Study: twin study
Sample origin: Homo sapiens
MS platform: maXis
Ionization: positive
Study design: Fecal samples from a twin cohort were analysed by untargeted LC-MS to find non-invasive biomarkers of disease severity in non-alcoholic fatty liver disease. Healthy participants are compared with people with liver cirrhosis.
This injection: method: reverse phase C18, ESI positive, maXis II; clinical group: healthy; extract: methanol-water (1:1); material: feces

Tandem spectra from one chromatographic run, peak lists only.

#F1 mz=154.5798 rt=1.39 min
[
85.043 | 100.0
87.036 | 35.2
94.047 | 45.1
103.030 | 93.0
105.070 | 28.2
119.048 | 25.3
121.078 | 36.6
127.049 | 39.4
128.049 | 29.6
132.043 | 25.3
143.041 | 29.6
145.072 | 36.6
146.075 | 80.3
147.069 | 29.6
]

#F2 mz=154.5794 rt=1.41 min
[
83.084 | 5.8
85.041 | 13.6
103.030 | 10.3
103.052 | 6.8
113.960 | 5.3
116.049 | 4.7
122.023 | 8.0
125.059 | 4.5
128.050 | 16.9
128.108 | 5.1
132.040 | 10.5
143.059 | 4.1
144.065 | 11.3
145.006 | 4.5
145.070 | 4.1
146.076 | 100.0
147.074 | 21.6
]

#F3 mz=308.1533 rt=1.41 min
[
84.042 | 7.0
84.082 | 6.0
97.031 | 6.5
120.063 | 8.0
121.102 | 7.0
122.106 | 6.5
130.048 | 6.3
130.090 | 9.5
130.123 | 49.5
131.127 | 11.8
132.087 | 5.5
137.068 | 6.3
140.049 | 6.0
141.060 | 5.3
141.134 | 5.5
143.056 | 11.8
144.067 | 5.8
154.064 | 5.8
155.024 | 7.3
159.091 | 5.5
166.079 | 7.0
179.035 | 100.0
180.043 | 17.3
181.036 | 21.4
188.071 | 6.3
203.038 | 7.3
219.081 | 6.0
230.079 | 6.3
247.100 | 47.5
248.097 | 9.5
249.098 | 17.6
287.170 | 9.5
294.104 | 7.3
297.683 | 5.5
299.172 | 6.3
308.155 | 68.6
]

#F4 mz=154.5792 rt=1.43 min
[
85.039 | 7.8
103.031 | 7.4
128.057 | 3.0
144.066 | 7.4
146.076 | 100.0
147.074 | 10.2
153.012 | 3.8
]

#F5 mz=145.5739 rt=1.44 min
[
86.046 | 54.5
98.097 | 65.5
103.028 | 47.3
104.028 | 90.9
104.098 | 23.6
112.111 | 40.0
116.047 | 54.5
117.049 | 27.3
128.043 | 41.8
138.009 | 92.7
143.057 | 100.0
144.068 | 38.2
]

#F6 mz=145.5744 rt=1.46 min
[
78.027 | 67.3
85.055 | 65.3
87.003 | 44.9
103.039 | 100.0
103.062 | 26.5
122.019 | 53.1
127.039 | 49.0
131.060 | 44.9
141.022 | 46.9
142.042 | 40.8
]

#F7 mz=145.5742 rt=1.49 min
[
95.025 | 53.2
122.031 | 59.6
128.050 | 61.7
129.053 | 51.1
132.043 | 100.0
143.059 | 76.6
144.069 | 53.2
]

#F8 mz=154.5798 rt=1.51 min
[
78.033 | 14.4
85.041 | 9.2
94.044 | 11.6
97.084 | 10.6
103.031 | 18.8
129.996 | 8.2
131.973 | 7.9
132.045 | 8.2
134.058 | 4.1
144.080 | 11.6
145.833 | 6.8
146.009 | 4.1
146.074 | 100.0
149.067 | 6.8
151.021 | 5.5
152.022 | 10.3
153.013 | 13.7
]

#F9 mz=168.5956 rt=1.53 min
[
79.054 | 34.2
86.099 | 27.9
87.095 | 27.9
109.063 | 19.0
112.110 | 29.1
114.122 | 20.3
146.077 | 39.2
151.012 | 22.8
154.066 | 22.8
159.204 | 19.0
160.056 | 22.8
160.092 | 100.0
161.832 | 21.5
163.005 | 22.8
167.033 | 35.4
]

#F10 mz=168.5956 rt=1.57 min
[
85.042 | 4.3
98.095 | 4.3
103.030 | 6.5
112.111 | 24.3
114.125 | 10.8
127.045 | 3.0
138.007 | 4.0
144.067 | 6.8
146.077 | 12.9
147.075 | 3.2
160.091 | 100.0
161.090 | 19.7
167.014 | 4.0
]

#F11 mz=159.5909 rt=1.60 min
[
133.948 | 100.0
137.024 | 72.7
158.050 | 77.3
]

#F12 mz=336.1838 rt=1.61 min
[
84.080 | 3.5
102.090 | 20.5
144.072 | 7.5
156.061 | 3.9
158.154 | 29.7
163.019 | 4.4
164.025 | 5.6
179.006 | 6.3
179.037 | 58.6
181.033 | 8.1
191.037 | 29.4
193.032 | 10.1
203.040 | 3.1
205.051 | 6.7
247.101 | 100.0
248.099 | 16.8
249.098 | 21.3
250.097 | 3.8
336.185 | 80.1
]

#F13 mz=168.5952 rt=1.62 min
[
98.095 | 4.7
103.028 | 3.4
112.112 | 19.9
114.128 | 7.1
144.066 | 3.2
146.074 | 9.3
147.074 | 3.3
151.018 | 4.7
160.041 | 3.0
160.092 | 100.0
161.090 | 15.7
162.012 | 3.8
]

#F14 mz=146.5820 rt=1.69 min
[
78.033 | 41.9
85.040 | 49.6
86.099 | 77.5
94.048 | 28.7
103.005 | 18.6
103.030 | 100.0
112.035 | 52.0
113.035 | 20.2
128.052 | 23.3
128.068 | 19.4
130.112 | 23.3
133.067 | 95.4
143.071 | 23.3
144.069 | 48.1
]

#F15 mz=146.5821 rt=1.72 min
[
78.031 | 39.3
85.036 | 53.6
86.099 | 85.7
91.053 | 42.8
103.029 | 42.8
116.051 | 41.1
117.058 | 100.0
138.014 | 51.8
143.060 | 28.6
]

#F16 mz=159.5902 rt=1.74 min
[
94.046 | 56.8
98.093 | 72.7
112.111 | 56.8
131.972 | 43.2
136.006 | 100.0
138.012 | 43.2
144.069 | 79.6
146.030 | 56.8
152.020 | 59.1
]

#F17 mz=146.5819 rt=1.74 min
[
78.034 | 100.0
85.040 | 41.0
103.031 | 83.6
113.010 | 37.7
116.048 | 29.5
117.057 | 44.3
133.068 | 63.9
135.072 | 45.9
143.067 | 57.4
144.063 | 47.5
144.090 | 42.6
]

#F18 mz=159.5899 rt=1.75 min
[
98.096 | 98.2
103.032 | 41.8
112.111 | 100.0
115.055 | 30.9
121.030 | 45.5
126.132 | 60.0
127.129 | 40.0
143.073 | 70.9
144.065 | 38.2
153.014 | 41.8
155.057 | 40.0
]

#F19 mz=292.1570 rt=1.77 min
[
86.095 | 8.3
91.052 | 16.1
112.111 | 21.7
114.129 | 33.5
119.042 | 7.0
120.078 | 11.3
121.078 | 5.2
136.075 | 100.0
144.067 | 9.6
153.975 | 7.4
162.005 | 12.2
163.113 | 9.6
179.007 | 10.0
179.038 | 70.5
188.100 | 12.6
191.038 | 12.2
229.147 | 9.1
246.122 | 8.7
247.088 | 11.3
248.100 | 14.8
249.103 | 10.9
249.161 | 9.1
256.121 | 14.3
262.092 | 13.9
278.148 | 10.9
292.160 | 65.2
]

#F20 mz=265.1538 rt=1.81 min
[
84.079 | 6.5
99.080 | 7.6
103.045 | 7.6
104.052 | 7.3
117.074 | 6.7
120.081 | 33.7
159.072 | 6.7
166.084 | 100.0
167.079 | 10.3
171.117 | 8.8
179.029 | 15.8
185.094 | 6.7
198.118 | 7.6
213.160 | 15.5
215.140 | 22.3
219.149 | 19.9
220.069 | 7.9
240.077 | 12.0
241.018 | 6.5
241.070 | 10.0
242.183 | 9.1
246.113 | 8.8
247.097 | 11.1
247.141 | 8.8
249.117 | 14.7
253.126 | 7.3
255.080 | 6.7
257.177 | 8.2
259.170 | 10.0
263.143 | 34.3
265.152 | 78.9
]

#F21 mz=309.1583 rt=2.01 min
[
86.095 | 27.6
120.063 | 6.9
129.024 | 6.7
160.115 | 5.3
162.051 | 6.3
173.050 | 12.2
176.074 | 7.7
179.034 | 7.9
181.049 | 19.9
181.086 | 6.9
184.059 | 8.9
194.109 | 5.3
203.089 | 11.6
225.075 | 26.4
227.181 | 7.9
239.152 | 5.7
250.078 | 6.9
261.051 | 5.3
264.067 | 6.9
272.173 | 16.2
273.185 | 7.5
275.095 | 24.5
279.125 | 7.5
280.121 | 24.5
283.161 | 6.3
307.085 | 8.7
307.149 | 6.3
307.185 | 5.9
309.158 | 100.0
]

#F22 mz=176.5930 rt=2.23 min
[
98.093 | 13.0
103.023 | 23.7
112.109 | 13.0
119.051 | 17.6
150.016 | 19.1
153.087 | 100.0
159.039 | 13.7
161.100 | 19.8
170.070 | 19.1
]

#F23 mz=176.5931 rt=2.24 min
[
119.048 | 36.0
128.043 | 29.3
132.002 | 30.7
147.958 | 24.0
153.083 | 100.0
154.082 | 28.0
165.077 | 16.0
168.010 | 30.7
170.073 | 29.3
]

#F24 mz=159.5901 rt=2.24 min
[
84.078 | 62.7
85.040 | 84.3
98.974 | 52.9
116.061 | 47.1
132.080 | 100.0
144.076 | 37.3
156.059 | 58.8
]

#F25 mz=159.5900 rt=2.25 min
[
106.994 | 85.3
110.083 | 58.8
131.050 | 44.1
144.065 | 100.0
]

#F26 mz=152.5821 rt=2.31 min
[
83.072 | 48.0
84.080 | 18.0
85.042 | 60.0
86.090 | 33.0
94.044 | 37.0
98.097 | 100.0
102.021 | 20.0
111.079 | 31.0
112.024 | 42.0
116.048 | 20.0
121.012 | 33.0
131.978 | 26.0
139.072 | 38.0
143.061 | 21.0
147.061 | 20.0
151.018 | 47.0
]

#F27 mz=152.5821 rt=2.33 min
[
94.046 | 100.0
103.033 | 67.5
143.063 | 62.5
144.067 | 57.5
]

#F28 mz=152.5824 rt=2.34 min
[
107.048 | 81.5
129.132 | 100.0
141.068 | 62.9
143.034 | 92.6
]

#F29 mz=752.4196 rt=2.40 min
[
98.061 | 8.4
115.090 | 4.4
126.053 | 14.1
136.078 | 8.2
141.064 | 5.0
148.061 | 7.7
157.097 | 12.3
159.081 | 4.3
167.119 | 6.7
181.097 | 6.8
187.107 | 13.7
195.112 | 21.2
196.084 | 5.3
202.080 | 4.8
211.146 | 5.2
235.096 | 14.1
245.121 | 4.3
252.111 | 4.2
279.129 | 5.7
284.162 | 16.3
319.102 | 5.3
324.225 | 4.6
332.144 | 46.9
333.151 | 7.8
339.157 | 4.6
390.104 | 4.9
394.186 | 4.2
429.145 | 4.4
429.199 | 57.1
430.196 | 14.3
431.212 | 7.4
444.204 | 6.1
472.205 | 5.3
526.250 | 100.0
527.254 | 40.0
752.420 | 25.8
]

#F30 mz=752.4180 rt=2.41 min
[
86.095 | 12.8
126.053 | 21.3
159.070 | 4.4
167.111 | 4.8
178.057 | 4.5
181.095 | 4.6
184.145 | 4.5
187.108 | 16.4
195.114 | 7.7
199.195 | 6.4
214.111 | 5.5
226.086 | 5.0
227.175 | 6.2
235.094 | 9.5
261.041 | 5.1
270.103 | 4.4
280.135 | 4.8
284.162 | 31.4
285.166 | 6.4
308.117 | 4.1
332.147 | 26.6
343.164 | 4.0
362.214 | 4.6
398.215 | 4.4
429.201 | 44.2
430.199 | 14.6
436.146 | 6.4
444.164 | 4.2
452.260 | 16.8
454.245 | 4.0
464.167 | 5.5
526.250 | 100.0
527.259 | 32.6
528.256 | 8.0
750.283 | 4.2
752.422 | 30.7
]
